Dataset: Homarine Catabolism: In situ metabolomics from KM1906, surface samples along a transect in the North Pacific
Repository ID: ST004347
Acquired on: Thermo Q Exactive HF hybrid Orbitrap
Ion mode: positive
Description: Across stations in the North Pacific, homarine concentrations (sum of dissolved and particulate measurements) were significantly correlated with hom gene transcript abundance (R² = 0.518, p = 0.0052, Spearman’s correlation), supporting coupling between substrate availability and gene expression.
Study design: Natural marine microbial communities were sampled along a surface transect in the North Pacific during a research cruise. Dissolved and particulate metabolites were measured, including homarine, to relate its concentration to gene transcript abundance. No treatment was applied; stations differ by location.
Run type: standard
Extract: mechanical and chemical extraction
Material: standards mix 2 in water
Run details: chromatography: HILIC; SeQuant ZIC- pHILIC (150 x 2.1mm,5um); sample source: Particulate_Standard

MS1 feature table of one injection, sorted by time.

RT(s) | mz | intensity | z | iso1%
1016 | 211.097 | 2.9e4 | - | -
1016 | 97.001 | 2.8e4 | - | -
1017 | 353.982 | 3.1e4 | - | -
1017 | 145.028 | 2.9e4 | - | -
1017 | 382.130 | 2.8e4 | - | -
1018 | 227.245 | 5.4e4 | - | -
1018 | 454.961 | 4.7e4 | - | -
1018 | 188.923 | 3.5e4 | - | -
1018 | 153.091 | 3.1e4 | - | -
1018 | 60.058 | 1.6e5 | - | -
1018 | 104.908 | 5.5e4 | - | -
1018 | 122.097 | 3.9e4 | - | -
1018 | 167.061 | 3.2e4 | - | -
1019 | 91.030 | 4.4e4 | - | -
1020 | 397.972 | 4.0e4 | - | -
1020 | 394.007 | 3.4e4 | - | -
1020 | 455.962 | 3.1e4 | - | -
1021 | 217.006 | 3.1e4 | - | -
1023 | 289.984 | 3.4e4 | - | -
1023 | 214.971 | 2.8e4 | - | -
1024 | 181.122 | 3.8e4 | - | -
1025 | 90.526 | 8.5e4 | - | -
1025 | 261.006 | 3.6e4 | - | -
1025 | 398.968 | 3.4e4 | - | -
1025 | 544.940 | 3.3e4 | - | -
1026 | 99.988 | 3.2e4 | - | -
1026 | 157.134 | 3.0e4 | - | -
1027 | 128.107 | 3.1e4 | - | -
1028 | 88.051 | 3.1e4 | - | -
1028 | 242.996 | 3.0e4 | - | -
1028 | 239.964 | 2.9e4 | - | -
1028 | 271.274 | 4.4e4 | - | -
1028 | 132.102 | 3.4e4 | - | -
1028 | 209.154 | 3.1e4 | - | -
1028 | 123.395 | 3.0e4 | - | -
1028 | 272.970 | 3.0e4 | - | -
1028 | 240.986 | 2.8e4 | - | -
1029 | 499.952 | 4.2e4 | - | -
1030 | 98.985 | 3.7e4 | - | -
1030 | 73.077 | 2.7e4 | - | -
1031 | 198.185 | 2.9e4 | - | -
1032 | 126.066 | 3.0e4 | - | -
1032 | 188.128 | 2.9e4 | - | -
1033 | 192.954 | 3.6e4 | - | -
1034 | 219.990 | 3.2e4 | - | -
1034 | 171.138 | 2.9e4 | - | -
1034 | 523.896 | 2.8e4 | - | -
1035 | 142.048 | 4.3e4 | - | -
1035 | 151.097 | 3.8e4 | - | -
1035 | 98.978 | 3.6e4 | - | -
1035 | 211.097 | 2.8e4 | - | -
1036 | 159.008 | 3.4e4 | - | -
1036 | 157.134 | 3.2e4 | - | -
1036 | 302.998 | 2.8e4 | - | -
1037 | 290.269 | 3.7e4 | - | -
1037 | 304.248 | 3.4e4 | - | -
1037 | 397.972 | 3.4e4 | - | -
1037 | 105.074 | 2.9e4 | - | -
1039 | 216.095 | 6.5e4 | - | -
1039 | 173.081 | 2.9e4 | - | -
1039 | 503.913 | 2.8e4 | - | -
1040 | 164.128 | 4.0e4 | - | -
1041 | 272.143 | 2.8e4 | - | -
1043 | 142.002 | 1.2e5 | - | -
1043 | 91.030 | 4.5e4 | - | -
1043 | 96.056 | 3.2e4 | - | -
1044 | 254.999 | 3.0e4 | - | -
1045 | 99.971 | 2.8e4 | - | -
1046 | 114.956 | 1.4e5 | - | -
1046 | 83.536 | 9.0e4 | - | -
1046 | 199.053 | 3.7e4 | - | -
1046 | 178.023 | 3.6e4 | - | -
1046 | 230.140 | 3.0e4 | - | -
1047 | 159.065 | 3.8e4 | - | -
1047 | 139.123 | 3.1e4 | - | -
1048 | 190.050 | 3.8e4 | - | -
1048 | 394.007 | 3.2e4 | - | -
1048 | 289.984 | 2.9e4 | - | -
1049 | 227.242 | 5.2e4 | - | -
1049 | 454.961 | 3.7e4 | - | -
1049 | 142.123 | 2.9e4 | - | -
1049 | 181.122 | 2.9e4 | - | -
1050 | 227.246 | 4.6e4 | - | -
1050 | 243.017 | 3.8e4 | - | -
1050 | 145.028 | 3.4e4 | - | -
1050 | 227.024 | 3.0e4 | - | -
1051 | 111.040 | 1.7e5 | - | -
1051 | 191.957 | 3.9e4 | - | -
1051 | 93.041 | 2.7e4 | - | -
1052 | 102.128 | 3.6e4 | - | -
1052 | 107.086 | 2.8e4 | - | -
1053 | 192.954 | 3.4e4 | - | -
1054 | 216.096 | 6.2e4 | - | -
1054 | 101.028 | 6.2e4 | - | -
1054 | 228.019 | 3.8e4 | - | -
1054 | 375.116 | 2.8e4 | - | -
1056 | 449.953 | 5.0e4 | - | -
1056 | 97.077 | 3.3e4 | - | -
1056 | 272.143 | 2.8e4 | - | -
1057 | 360.906 | 9.4e4 | - | -
1057 | 319.880 | 4.5e4 | - | -
1057 | 464.930 | 3.8e4 | - | -
1057 | 336.326 | 3.2e4 | - | -
1057 | 267.977 | 2.9e4 | - | -
1058 | 448.952 | 9.6e4 | - | -
1058 | 425.935 | 4.5e4 | - | -
1058 | 340.083 | 3.2e4 | - | -
1058 | 172.153 | 3.1e4 | - | -
1058 | 151.097 | 3.1e4 | - | -
1059 | 262.888 | 1.2e5 | - | -
1059 | 321.913 | 1.2e5 | - | -
1059 | 325.884 | 6.9e4 | - | -
1059 | 353.936 | 3.4e4 | - | -
1059 | 98.985 | 2.9e4 | - | -
1060 | 320.929 | 1.1e5 | - | -
1060 | 259.937 | 6.9e4 | - | -
1060 | 441.913 | 5.7e4 | - | -
1060 | 144.138 | 4.1e4 | - | -
1060 | 553.896 | 3.6e4 | - | -
1060 | 247.961 | 3.5e4 | - | -
1061 | 450.950 | 4.9e4 | - | -
1061 | 183.078 | 4.2e4 | - | -
1061 | 366.911 | 3.5e4 | - | -
1061 | 647.885 | 3.3e4 | - | -
1061 | 123.396 | 3.1e4 | - | -
1062 | 84.064 | 3.1e4 | - | -
1063 | 101.028 | 5.1e4 | - | -
1063 | 183.036 | 4.4e4 | - | -
1063 | 144.031 | 3.0e4 | - | -
1063 | 175.990 | 2.9e4 | - | -
1065 | 254.999 | 2.9e4 | - | -
1066 | 424.264 | 3.6e4 | - | -
1066 | 251.985 | 3.4e4 | - | -
1066 | 122.687 | 2.7e4 | - | -
1066 | 278.995 | 3.9e4 | - | -
1067 | 125.020 | 1.1e5 | - | -
1067 | 85.051 | 4.2e4 | - | -
1067 | 217.006 | 3.6e4 | - | -
1067 | 159.008 | 3.4e4 | - | -
1067 | 164.136 | 2.8e4 | - | -
1068 | 112.062 | 7.8e4 | - | -
1068 | 120.056 | 3.4e4 | - | -
1069 | 392.288 | 4.6e4 | - | -
1069 | 178.023 | 3.2e4 | - | -
1069 | 145.028 | 3.0e4 | - | -
1069 | 130.086 | 2.9e4 | - | -
1070 | 192.954 | 3.3e4 | - | -
1070 | 543.942 | 3.2e4 | - | -
1070 | 201.001 | 2.9e4 | - | -
1070 | 141.014 | 2.7e4 | - | -
1072 | 161.096 | 4.3e4 | - | -
1072 | 324.077 | 3.8e4 | - | -
1072 | 503.913 | 3.1e4 | - | -
1073 | 60.058 | 1.3e5 | - | -
1073 | 230.065 | 3.0e4 | - | -
1073 | 97.077 | 3.0e4 | - | -
1074 | 228.019 | 3.0e4 | - | -
1075 | 180.073 | 3.6e4 | - | -
1075 | 141.114 | 3.9e4 | - | -
1075 | 247.961 | 3.7e4 | - | -
1075 | 167.061 | 3.1e4 | - | -
1075 | 122.687 | 2.9e4 | - | -
1076 | 212.938 | 4.0e4 | - | -
1076 | 96.056 | 3.4e4 | - | -
1076 | 107.086 | 3.1e4 | - | -
1077 | 159.008 | 4.5e4 | - | -
1077 | 139.123 | 3.2e4 | - | -
1078 | 214.972 | 3.6e4 | - | -
1078 | 353.936 | 3.3e4 | - | -
1078 | 254.999 | 3.2e4 | - | -
1078 | 502.915 | 3.2e4 | - | -
1079 | 77.039 | 6.5e4 | - | -
1079 | 98.978 | 3.4e4 | - | -
1079 | 157.134 | 3.0e4 | - | -
1080 | 196.961 | 4.5e4 | - | -
1080 | 239.964 | 3.3e4 | - | -
1081 | 101.028 | 6.3e4 | - | -
1081 | 183.078 | 3.9e4 | - | -
1082 | 219.990 | 3.3e4 | - | -
1082 | 353.981 | 2.8e4 | - | -
1083 | 227.246 | 4.8e4 | - | -
1084 | 106.038 | 3.7e4 | - | -
1084 | 198.185 | 2.9e4 | - | -
1084 | 125.096 | 2.8e4 | - | -
1085 | 99.988 | 4.0e4 | - | -
1085 | 132.966 | 1.2e5 | - | -
1086 | 145.934 | 3.9e4 | - | -
1086 | 183.035 | 3.4e4 | - | -
1086 | 234.134 | 3.1e4 | - | -
1087 | 438.998 | 4.8e4 | - | -
1087 | 122.687 | 3.5e4 | - | -
1087 | 104.107 | 3.2e4 | - | -
1087 | 104.050 | 3.2e4 | - | -
1087 | 368.958 | 3.1e4 | - | -
1087 | 398.968 | 3.0e4 | - | -
1087 | 336.326 | 2.8e4 | - | -
1088 | 183.033 | 4.4e4 | - | -
1088 | 350.017 | 3.8e4 | - | -
1088 | 272.970 | 3.2e4 | - | -
1089 | 267.977 | 3.5e4 | - | -
1090 | 544.940 | 4.0e4 | - | -
1090 | 199.053 | 3.7e4 | - | -
1090 | 93.041 | 2.9e4 | - | -
1091 | 228.019 | 4.1e4 | - | -
1091 | 183.994 | 3.8e4 | - | -
1092 | 647.884 | 3.9e4 | - | -
1092 | 144.138 | 3.7e4 | - | -
1092 | 502.916 | 3.2e4 | - | -
1093 | 142.002 | 1.1e5 | - | -
1093 | 523.896 | 2.9e4 | - | -
1094 | 159.065 | 3.4e4 | - | -
1095 | 91.030 | 4.3e4 | - | -
1095 | 84.056 | 2.9e4 | - | -
1096 | 254.999 | 2.7e4 | - | -
1096 | 212.165 | 2.7e4 | - | -
1097 | 180.073 | 3.4e4 | - | -
1097 | 167.107 | 3.1e4 | - | -
1097 | 177.026 | 3.1e4 | - | -
1097 | 208.128 | 2.9e4 | - | -
1098 | 83.038 | 7.7e4 | - | -
1098 | 261.006 | 3.7e4 | - | -
1099 | 201.001 | 2.8e4 | - | -
1099 | 497.919 | 2.8e4 | - | -
1100 | 503.912 | 3.1e4 | - | -
1100 | 343.154 | 3.0e4 | - | -
1101 | 227.243 | 5.0e4 | - | -
1101 | 161.096 | 4.6e4 | - | -
1102 | 60.058 | 1.3e5 | - | -
1102 | 165.064 | 1.1e5 | - | -
1102 | 191.957 | 3.9e4 | - | -
1102 | 649.883 | 2.9e4 | - | -
1103 | 415.982 | 5.5e4 | - | -
1103 | 439.995 | 3.9e4 | - | -
1103 | 241.155 | 3.9e4 | - | -
1103 | 108.081 | 3.3e4 | - | -
1104 | 72.081 | 1.5e5 | - | -
1104 | 70.066 | 1.0e5 | - | -
1104 | 95.061 | 8.9e4 | - | -
1104 | 216.095 | 7.8e4 | - | -
1104 | 137.057 | 7.0e4 | - | -
1104 | 96.056 | 6.4e4 | - | -
1104 | 69.045 | 6.0e4 | - | -
1104 | 120.056 | 4.6e4 | - | -
1104 | 175.990 | 3.9e4 | - | -
1104 | 159.008 | 3.6e4 | - | -
1104 | 97.051 | 3.4e4 | - | -
1104 | 230.085 | 2.9e4 | - | -
1105 | 159.022 | 6.7e4 | - | -
1105 | 85.051 | 6.3e4 | - | -
1105 | 70.041 | 4.0e4 | - | -
1105 | 267.977 | 3.9e4 | - | -
1105 | 98.991 | 3.4e4 | - | -
1105 | 183.034 | 3.3e4 | - | -
1105 | 260.009 | 3.8e4 | - | -
1105 | 271.274 | 3.7e4 | - | -
1105 | 123.395 | 3.4e4 | - | -
1105 | 130.086 | 3.3e4 | - | -
1105 | 197.995 | 3.1e4 | - | -
1105 | 88.051 | 2.8e4 | - | -
1105 | 102.128 | 2.8e4 | - | -
1105 | 234.185 | 2.8e4 | - | -
1106 | 91.543 | 8.7e4 | - | -
1106 | 123.117 | 3.7e4 | - | -
1106 | 215.019 | 2.9e4 | - | -
1107 | 500.949 | 4.4e4 | - | -
1107 | 243.017 | 4.4e4 | - | -
1107 | 544.939 | 4.1e4 | - | -
1108 | 337.899 | 9.9e4 | - | -
1108 | 218.003 | 4.8e4 | - | -
1108 | 132.102 | 4.5e4 | - | -
1108 | 290.269 | 3.8e4 | - | -
1109 | 125.071 | 9.9e4 | - | -
1109 | 400.895 | 9.5e4 | - | -
1109 | 122.097 | 3.3e4 | - | -
1109 | 142.123 | 3.2e4 | - | -
1109 | 456.960 | 3.2e4 | - | -
1109 | 153.033 | 3.0e4 | - | -
1109 | 111.117 | 3.0e4 | - | -
1110 | 111.056 | 4.2e4 | - | -
1110 | 145.028 | 3.9e4 | - | -
1110 | 424.895 | 3.7e4 | - | -
1110 | 424.264 | 3.2e4 | - | -
1111 | 105.045 | 4.6e4 | - | -
1111 | 199.053 | 3.9e4 | - | -
1111 | 104.050 | 3.9e4 | - | -
1111 | 336.326 | 3.5e4 | - | -
1112 | 240.986 | 3.1e4 | - | -
1113 | 334.090 | 6.8e4 | - | -
1113 | 497.919 | 3.4e4 | - | -
1113 | 272.143 | 3.4e4 | - | -
1113 | 412.948 | 3.0e4 | - | -
1114 | 114.956 | 1.5e5 | - | -
1114 | 95.019 | 4.5e4 | - | -
1114 | 139.123 | 3.8e4 | - | -
1114 | 105.074 | 3.3e4 | - | -
1114 | 141.114 | 3.2e4 | - | -
1114 | 155.107 | 2.8e4 | - | -
1114 | 188.923 | 2.8e4 | - | -
1114 | 111.081 | 2.7e4 | - | -
1114 | 118.123 | 4.3e4 | - | -
1114 | 343.296 | 3.5e4 | - | -
1114 | 73.065 | 3.3e4 | - | -
1114 | 211.097 | 3.1e4 | - | -
1114 | 228.019 | 3.0e4 | - | -
1115 | 229.199 | 3.4e4 | - | -
1115 | 83.039 | 3.4e4 | - | -
1115 | 73.077 | 3.2e4 | - | -
1115 | 101.060 | 2.8e4 | - | -
1116 | 198.185 | 3.5e4 | - | -
1117 | 175.119 | 4.6e4 | - | -
1117 | 228.232 | 4.2e4 | - | -
1117 | 227.024 | 2.9e4 | - | -
1118 | 97.077 | 4.1e4 | - | -
1118 | 215.019 | 3.5e4 | - | -
1118 | 353.982 | 3.1e4 | - | -
1118 | 102.029 | 2.9e4 | - | -
1119 | 350.017 | 3.4e4 | - | -
1120 | 213.077 | 3.2e4 | - | -
1121 | 96.081 | 4.5e4 | - | -
1121 | 122.687 | 3.2e4 | - | -
1122 | 179.997 | 6.1e4 | - | -
1122 | 227.246 | 5.1e4 | - | -
1122 | 192.954 | 4.0e4 | - | -
1123 | 69.045 | 4.4e4 | - | -
1123 | 105.034 | 4.1e4 | - | -
1123 | 343.154 | 3.5e4 | - | -
1124 | 278.995 | 3.6e4 | - | -
1124 | 230.065 | 3.3e4 | - | -
1124 | 139.112 | 2.9e4 | - | -
1124 | 99.988 | 3.9e4 | - | -
1124 | 153.091 | 3.1e4 | - | -
1125 | 101.985 | 9.4e4 | - | -
1125 | 260.009 | 3.9e4 | - | -
1125 | 353.936 | 3.6e4 | - | -
1125 | 316.000 | 3.5e4 | - | -
1125 | 84.045 | 3.5e4 | - | -
1126 | 190.050 | 3.4e4 | - | -
1126 | 116.953 | 2.9e4 | - | -
1127 | 157.134 | 4.1e4 | - | -
1127 | 279.002 | 2.8e4 | - | -
1128 | 254.999 | 3.3e4 | - | -
1129 | 370.991 | 4.8e4 | - | -
1129 | 274.274 | 3.4e4 | - | -
1129 | 135.102 | 3.2e4 | - | -
1129 | 169.046 | 3.1e4 | - | -
1129 | 110.060 | 2.9e4 | - | -
1130 | 178.023 | 3.9e4 | - | -
1130 | 211.097 | 3.5e4 | - | -
1130 | 183.033 | 3.4e4 | - | -
1130 | 101.060 | 2.9e4 | - | -
1130 | 96.056 | 2.8e4 | - | -
1131 | 167.013 | 2.9e4 | - | -
1131 | 410.971 | 2.8e4 | - | -
1133 | 289.984 | 3.7e4 | - | -
1133 | 271.008 | 1.1e5 | - | -
1133 | 183.036 | 3.4e4 | - | -
1133 | 104.107 | 3.4e4 | - | -
1133 | 394.007 | 3.3e4 | - | -
1133 | 142.123 | 3.2e4 | - | -
1134 | 398.968 | 3.3e4 | - | -
1135 | 141.114 | 2.8e4 | - | -
1136 | 140.067 | 3.4e4 | - | -
1136 | 144.139 | 2.9e4 | - | -
1137 | 140.021 | 1.4e5 | - | -
1137 | 236.953 | 3.6e4 | - | -
1137 | 180.073 | 3.4e4 | - | -
1137 | 65.012 | 2.8e4 | - | -
1138 | 228.019 | 3.2e4 | - | -
1138 | 227.024 | 3.1e4 | - | -
1139 | 130.086 | 3.3e4 | - | -
1141 | 95.546 | 5.7e4 | - | -
1142 | 113.108 | 1.0e5 | - | -
1142 | 123.112 | 3.8e4 | - | -
1142 | 84.064 | 3.7e4 | - | -
1142 | 229.199 | 2.8e4 | - | -
1142 | 223.021 | 2.8e4 | - | -
1143 | 502.915 | 3.7e4 | - | -
1143 | 251.985 | 3.3e4 | - | -
1143 | 271.274 | 3.2e4 | - | -
1143 | 278.995 | 3.0e4 | - | -
1144 | 327.001 | 3.0e4 | - | -
1145 | 138.027 | 7.3e4 | - | -
1145 | 142.996 | 3.5e4 | - | -
1145 | 98.978 | 3.5e4 | - | -
1146 | 114.956 | 1.5e5 | - | -
1146 | 239.964 | 4.0e4 | - | -
1146 | 217.006 | 3.6e4 | - | -
1146 | 172.153 | 3.3e4 | - | -
1146 | 243.016 | 3.1e4 | - | -
1147 | 100.087 | 3.5e4 | - | -
1147 | 153.033 | 3.5e4 | - | -
1147 | 426.949 | 3.0e4 | - | -
1147 | 188.923 | 3.0e4 | - | -
1147 | 191.164 | 3.0e4 | - | -
1147 | 71.030 | 2.8e4 | - | -
1149 | 73.532 | 1.3e5 | - | -
1149 | 329.964 | 4.5e4 | - | -
1150 | 190.050 | 3.1e4 | - | -
1151 | 261.006 | 4.0e4 | - | -
1151 | 219.989 | 3.1e4 | - | -
